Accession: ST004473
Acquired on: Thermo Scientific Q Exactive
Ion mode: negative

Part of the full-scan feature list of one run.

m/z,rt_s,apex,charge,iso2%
821.671,385,5.4e4,-,-
70.965,385,5.2e4,-,-
918.009,385,4.9e4,-,-
143.028,385,4.6e4,-,-
929.672,385,3.8e4,-,-
108.046,386,1.4e5,-,-
393.279,386,1.1e5,-,-
167.997,386,9.3e4,-,-
161.047,386,6.5e4,-,-
567.000,386,6.4e4,-,-
942.681,386,6.0e4,-,-
218.934,386,5.9e4,-,-
728.672,386,5.7e4,-,-
819.007,386,5.4e4,-,-
463.489,386,4.7e4,-,-
293.176,387,1.4e5,-,-
74.024,387,1.0e5,-,-
981.345,387,6.3e4,-,-
620.003,387,5.3e4,-,-
269.213,387,3.8e4,-,-
372.304,389,6.9e4,-,-
676.002,389,6.5e4,-,-
139.060,389,4.3e4,-,-
167.054,390,6.2e4,-,-
982.011,390,5.7e4,-,-
639.002,390,5.0e4,-,-
90.028,390,4.0e4,-,-
183.061,392,2.7e5,-,-
179.094,392,4.8e4,-,-
603.666,392,4.8e4,-,-
287.035,392,3.9e4,-,-
282.252,392,3.8e4,-,-
215.071,393,8.3e4,-,-
323.012,393,5.7e4,-,-
254.971,393,4.2e4,-,-
243.082,396,1.5e5,-,-
748.335,396,4.4e4,-,-
137.083,397,9.0e4,-,-
141.029,397,8.8e4,-,-
70.965,397,8.5e4,-,-
219.141,397,6.4e4,-,-
89.997,397,4.2e4,-,-
607.660,399,7.3e4,-,-
533.659,399,5.5e4,-,-
749.670,399,3.7e4,-,-
165.078,400,2.4e5,-,-
203.052,400,1.5e5,-,-
784.671,400,4.3e4,-,-
329.153,400,4.0e4,-,-
187.039,402,7.5e4,-,-
891.010,402,7.4e4,-,-
218.934,402,6.2e4,-,-
622.665,403,6.6e4,-,-
534.991,403,6.0e4,-,-
889.012,403,4.2e4,-,-
365.247,405,1.0e5,-,-
644.327,405,6.2e4,-,-
943.513,405,6.0e4,-,-
467.982,405,4.1e4,-,-
106.041,406,2.3e5,-,-
678.331,406,1.1e5,-,-
604.998,406,1.1e5,-,-
661.994,406,7.2e4,-,-
892.008,406,6.4e4,-,-
566.999,406,5.9e4,-,-
251.115,406,5.1e4,-,-
702.502,406,4.8e4,-,-
221.053,406,4.5e4,-,-
800.009,407,1.3e5,-,-
676.335,407,1.2e5,-,-
627.991,407,5.1e4,-,-
221.042,409,7.2e4,-,-
870.679,410,8.3e4,-,-
149.024,410,8.1e4,-,-
747.671,410,6.9e4,-,-
929.007,410,5.2e4,-,-
834.679,412,1.4e5,-,-
241.031,415,1.7e5,-,-
392.319,415,8.5e4,-,-
243.028,415,6.0e4,-,-
428.986,416,2.4e5,-,-
493.486,416,1.4e5,-,-
464.321,416,1.3e5,-,-
661.329,416,1.2e5,-,-
252.055,416,9.8e4,-,-
838.673,417,3.7e5,3,-
480.658,417,3.5e5,-,-
496.994,417,3.3e5,-,-
444.657,417,3.2e5,-,-
553.325,417,3.1e5,-,-
542.494,417,2.6e5,-,-
481.323,417,2.5e5,-,-
300.985,417,2.0e5,-,-
514.284,417,1.8e5,-,-
660.664,417,1.7e5,-,-
697.997,417,1.6e5,-,-
443.325,417,1.5e5,-,-
803.338,417,1.4e5,-,-
768.001,417,1.3e5,-,-
730.670,417,1.3e5,3,-
842.000,417,1.1e5,-,-
461.659,417,1.1e5,-,-
178.950,417,1.0e5,-,-
841.335,417,9.6e4,-,-
978.682,417,9.5e4,-,-
540.497,417,9.4e4,-,-
143.028,417,9.4e4,-,-
278.477,417,8.4e4,-,-
196.064,417,8.3e4,-,-
478.661,417,8.3e4,-,-
820.339,417,6.7e4,-,-
732.666,417,6.5e4,-,-
352.989,419,3.6e5,-,-
623.997,419,3.6e5,-,-
783.007,419,3.5e5,1,102
275.481,419,3.5e5,-,-
426.989,419,3.4e5,-,-
445.322,419,3.3e5,-,-
783.672,419,3.3e5,-,-
434.491,419,3.3e5,-,-
596.497,419,3.2e5,-,-
597.495,419,3.2e5,-,-
552.660,419,3.1e5,-,-
446.654,419,3.1e5,-,-
513.996,419,3.1e5,-,-
380.490,419,3.1e5,-,-
551.328,419,2.9e5,-,-
543.493,419,2.8e5,-,-
514.994,419,2.7e5,3,-
443.991,419,2.6e5,-,-
730.003,419,2.6e5,1,67
622.000,419,2.5e5,-,-
595.498,419,2.4e5,-,-
544.491,419,2.4e5,1,51
553.992,419,2.3e5,-,-
405.993,419,2.3e5,-,-
569.995,419,2.2e5,-,-
277.478,419,2.2e5,-,-
659.998,419,2.2e5,-,-
802.006,419,2.1e5,-,-
766.005,419,2.0e5,-,-
786.335,419,2.0e5,-,-
458.996,419,2.0e5,-,-
801.340,419,2.0e5,-,-
550.662,419,1.9e5,-,-
463.656,419,1.9e5,-,-
304.979,419,1.9e5,-,-
787.001,419,1.9e5,-,-
874.008,419,1.9e5,-,-
782.341,419,1.8e5,-,-
429.651,419,1.8e5,-,-
835.011,419,1.8e5,3,-
413.981,419,1.8e5,-,-
359.979,419,1.8e5,-,-
386.481,419,1.8e5,-,-
658.667,419,1.8e5,-,-
447.319,419,1.7e5,-,-
800.674,419,1.6e5,-,-
479.326,419,1.6e5,-,-
678.998,419,1.6e5,-,-
692.006,419,1.6e5,-,-
589.327,419,1.6e5,-,-
587.330,419,1.5e5,-,-
917.511,419,1.5e5,-,-
554.657,419,1.5e5,-,-
659.332,419,1.5e5,-,-
675.004,419,1.5e5,1,-
643.662,419,1.5e5,-,-
765.340,419,1.5e5,-,-
406.991,419,1.5e5,-,-
767.336,419,1.4e5,-,-
604.332,419,1.4e5,-,-
835.510,419,1.3e5,1,91
433.493,419,1.3e5,-,-
838.507,419,1.3e5,1,-
459.995,419,1.3e5,-,-
874.674,419,1.3e5,-,-
606.994,419,1.3e5,-,-
677.666,419,1.2e5,-,-
605.663,419,1.2e5,-,-
768.668,419,1.2e5,-,-
980.679,419,1.1e5,-,-
926.344,419,1.1e5,-,-
486.496,419,1.1e5,-,-
927.675,419,1.1e5,-,-
799.343,419,1.1e5,-,-
979.348,419,1.0e5,-,-
391.653,419,1.0e5,-,-
147.066,419,1.0e5,-,-
328.983,419,9.9e4,-,-
196.973,419,9.9e4,-,-
624.663,419,9.9e4,-,-
728.006,419,9.8e4,-,-
948.007,419,9.5e4,-,-
502.320,419,9.3e4,-,-
329.982,419,9.3e4,-,-
748.338,419,8.5e4,-,-
129.941,419,8.5e4,-,-
586.664,419,8.5e4,-,-
729.004,419,8.4e4,3,-
